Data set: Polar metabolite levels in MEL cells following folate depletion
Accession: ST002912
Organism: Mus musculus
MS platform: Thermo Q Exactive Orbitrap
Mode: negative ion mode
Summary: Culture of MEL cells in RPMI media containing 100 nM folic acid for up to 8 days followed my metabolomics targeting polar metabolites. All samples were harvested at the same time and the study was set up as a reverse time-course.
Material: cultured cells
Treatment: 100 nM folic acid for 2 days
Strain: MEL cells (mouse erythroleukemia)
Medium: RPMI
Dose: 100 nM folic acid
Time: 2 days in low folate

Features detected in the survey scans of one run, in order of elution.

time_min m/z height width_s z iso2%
2.98 126.002 8.5e4 19 - -
2.98 137.987 4.2e4 50 - -
2.98 185.046 4.1e4 17 - -
2.98 160.970 3.1e4 16 - -
2.98 156.953 3.1e4 76 - -
3.00 185.040 1.3e5 22 - -
3.00 125.901 9.9e4 31 - -
3.00 188.093 9.3e4 29 - -
3.00 117.929 6.5e4 89 - -
3.03 190.055 5.5e5 23 1 -
3.03 125.036 1.1e5 28 - -
3.03 72.970 9.5e4 249 - -
3.03 133.087 8.1e4 36 - -
3.03 174.017 6.8e4 141 - -
3.03 108.997 5.6e4 9 - -
3.03 99.045 4.5e4 87 - -
3.03 235.110 3.3e4 22 - -
3.03 227.166 3.3e4 13 - -
3.03 94.950 3.0e4 16 - -
3.05 257.079 6.1e4 12 - -
3.05 313.130 4.1e4 16 - -
3.05 432.183 3.8e4 13 - -
3.05 178.052 3.2e4 16 - -
3.05 172.041 3.2e4 9 - -
3.08 232.925 2.6e5 6 - -
3.08 158.083 1.1e5 47 - -
3.08 170.997 9.0e4 213 - -
3.08 98.949 8.0e4 10 - -
3.08 223.603 7.1e4 15 - -
3.08 362.075 4.5e4 19 - -
3.08 85.066 4.0e4 15 - -
3.10 448.214 8.2e4 15 - -
3.10 206.039 3.9e4 23 - -
3.10 203.093 3.3e4 57 - -
3.10 157.015 3.1e4 9 - -
3.12 100.946 3.9e4 6 - -
3.12 215.104 3.5e4 13 - -
3.15 161.046 3.7e5 23 - -
3.15 105.056 1.1e5 12 - -
3.15 149.028 6.2e4 16 - -
3.15 311.151 4.6e4 132 - -
3.15 353.028 4.1e4 7 - -
3.15 154.038 3.0e4 20 - -
3.17 375.033 1.5e5 15 - -
3.17 223.135 4.2e4 124 - -
3.20 317.116 6.3e4 18 - -
3.20 415.025 3.5e4 9 - -
3.20 162.904 3.4e4 6 - -
3.20 275.168 3.4e4 22 - -
3.22 176.021 2.3e5 16 2 -
3.22 186.114 1.3e5 26 - -
3.22 189.078 4.9e4 52 - -
3.22 460.332 3.8e4 114 - -
3.25 127.030 4.0e5 12 - -
3.25 205.036 3.6e5 29 - -
3.25 131.035 1.4e5 31 - -
3.25 125.900 7.4e4 16 - -
3.25 80.012 6.4e4 251 - -
3.25 470.256 3.8e4 18 - -
3.25 170.102 3.5e4 16 - -
3.25 742.543 3.2e4 6 - -
3.25 192.104 3.1e4 7 - -
3.25 162.049 3.1e4 12 - -
3.29 176.039 5.1e5 22 1 6
3.29 232.925 3.6e5 6 - -
3.29 310.903 1.2e5 7 - -
3.29 146.029 9.8e4 20 - -
3.29 126.056 4.9e4 36 - -
3.29 316.153 3.2e4 23 - -
3.29 142.999 3.1e4 26 - -
3.29 267.144 3.1e4 29 - -
3.29 180.017 3.0e4 22 - -
3.32 87.045 2.7e5 10 - -
3.32 130.015 2.4e5 15 - -
3.32 139.976 4.4e4 103 - -
3.34 145.015 3.0e5 19 - -
3.34 235.135 4.2e4 60 - -
3.34 220.179 3.6e4 108 - -
3.37 173.010 4.8e5 16 1 -
3.37 130.932 4.2e5 6 - -
3.37 88.988 1.1e5 20 - -
3.37 155.108 3.8e4 70 - -
3.37 167.108 3.3e4 23 - -
3.37 153.093 3.0e4 12 - -
3.39 257.031 1.7e5 16 - -
3.39 201.125 6.5e4 38 - -
3.39 136.052 4.3e4 41 - -
3.39 152.987 4.2e4 13 - -
3.39 310.177 3.6e4 18 - -
3.42 238.073 1.1e5 18 - -
3.42 174.023 1.0e5 20 - -
3.42 244.906 7.0e4 130 - -
3.42 200.943 3.4e4 42 - -
3.44 117.020 5.5e5 12 1 -
3.44 130.932 5.3e5 64 - -
3.44 117.056 4.2e5 26 - -
3.44 135.030 3.0e5 23 - -
3.44 395.391 3.4e4 39 - -
3.44 958.525 3.2e4 26 - -
3.47 76.970 6.2e5 123 - -
3.47 132.930 2.2e5 82 - -
3.47 183.067 4.8e4 29 - -
3.47 163.025 3.4e4 118 - -
3.47 434.198 3.2e4 31 - -
3.49 116.935 2.8e5 113 - -
3.49 105.936 1.5e5 158 - -
3.49 231.136 7.9e4 42 - -
3.49 169.000 4.9e4 12 - -
3.49 184.962 3.3e4 88 - -
3.51 107.934 7.2e4 95 - -
3.51 220.029 6.8e4 22 - -
3.51 321.114 4.4e4 29 - -
3.51 136.863 3.3e4 60 - -
3.51 160.970 3.0e4 39 - -
3.54 114.937 6.0e5 42 - -
3.54 123.902 3.6e5 103 - -
3.54 392.121 1.2e5 38 - -
3.54 134.865 8.1e4 63 - -
3.54 214.833 5.7e4 25 - -
3.54 446.198 4.9e4 31 - -
3.54 143.035 4.4e4 122 - -
3.54 133.042 3.4e4 15 - -
3.54 276.019 3.1e4 10 - -
3.56 124.992 3.9e4 12 - -
3.56 222.595 3.2e4 29 - -
3.59 255.089 4.0e5 23 - -
3.59 132.868 1.2e5 61 - -
3.59 250.948 6.2e4 226 - -
3.59 169.124 3.0e4 39 - -
3.61 290.064 5.1e5 19 1 -
3.61 263.045 3.7e5 17 1 31
3.61 137.036 2.3e5 22 - -
3.61 125.900 1.3e5 16 - -
3.61 94.978 9.3e4 38 - -
3.61 112.017 4.1e4 10 - -
3.61 265.024 3.9e4 9 - -
3.61 101.989 3.4e4 42 - -
3.61 401.086 3.4e4 10 - -
3.64 249.050 2.3e5 17 - -
3.64 342.168 4.4e4 45 - -
3.64 201.029 3.4e4 13 - -
3.64 212.021 3.0e4 17 - -
3.66 85.030 4.9e5 35 1 -
3.66 281.090 1.3e5 22 - -
3.66 311.051 8.8e4 16 - -
3.66 154.015 5.2e4 54 - -
3.66 204.034 5.0e4 28 - -
3.66 108.046 3.0e4 13 - -
3.68 268.047 1.2e5 19 - -
3.68 138.056 7.3e4 26 - -
3.68 190.049 6.5e4 12 - -
3.68 256.093 5.8e4 23 - -
3.68 289.043 5.6e4 15 - -
3.68 765.534 3.1e4 15 - -
3.71 150.056 1.7e5 15 - -
3.71 147.067 1.3e5 36 - -
3.71 159.067 1.3e5 19 - -
3.71 213.012 4.5e4 32 - -
3.71 316.027 3.7e4 138 - -
3.71 289.094 3.6e4 32 - -
3.73 232.925 5.9e5 13 - -
3.73 132.057 3.3e5 4 - -
3.73 163.063 2.6e5 6 - -
3.73 191.083 2.0e5 25 1 -
3.73 194.940 2.0e5 9 - -
3.73 148.052 1.5e5 7 - -
3.73 173.958 1.3e5 19 - -
3.73 292.892 1.2e5 16 - -
3.73 254.907 9.5e4 15 - -
3.73 174.955 8.0e4 28 - -
3.73 177.023 7.8e4 20 - -
3.73 261.150 4.3e4 147 - -
3.73 105.046 4.1e4 9 - -
3.73 92.026 3.7e4 25 - -
3.73 126.020 3.3e4 23 - -
3.73 97.041 3.2e4 15 - -
3.73 215.093 3.1e4 6 - -
3.76 85.030 5.1e5 9 - -
3.76 182.989 4.5e4 122 - -
3.76 327.192 3.7e4 76 - -
3.78 239.079 2.1e5 18 - -
3.78 166.051 1.9e5 18 - -
3.78 194.046 4.9e4 13 - -
3.78 125.047 4.1e4 15 - -
3.81 122.025 1.0e5 29 - -
3.81 277.120 5.2e4 31 - -
3.81 251.166 3.3e4 15 - -
3.83 194.906 2.1e5 118 - -
3.83 228.932 1.3e5 131 - -
3.83 133.992 1.1e5 16 - -
3.83 125.901 1.0e5 10 - -
3.83 220.937 8.7e4 153 - -
3.83 114.056 7.9e4 38 - -
3.83 174.078 3.3e4 23 - -
3.85 192.034 5.4e5 31 1 -
3.85 164.036 3.3e4 10 - -
3.85 167.055 3.0e4 17 - -
3.88 85.030 5.2e5 38 - -
3.88 96.978 4.7e5 6 - -
3.88 272.126 9.5e4 41 - -
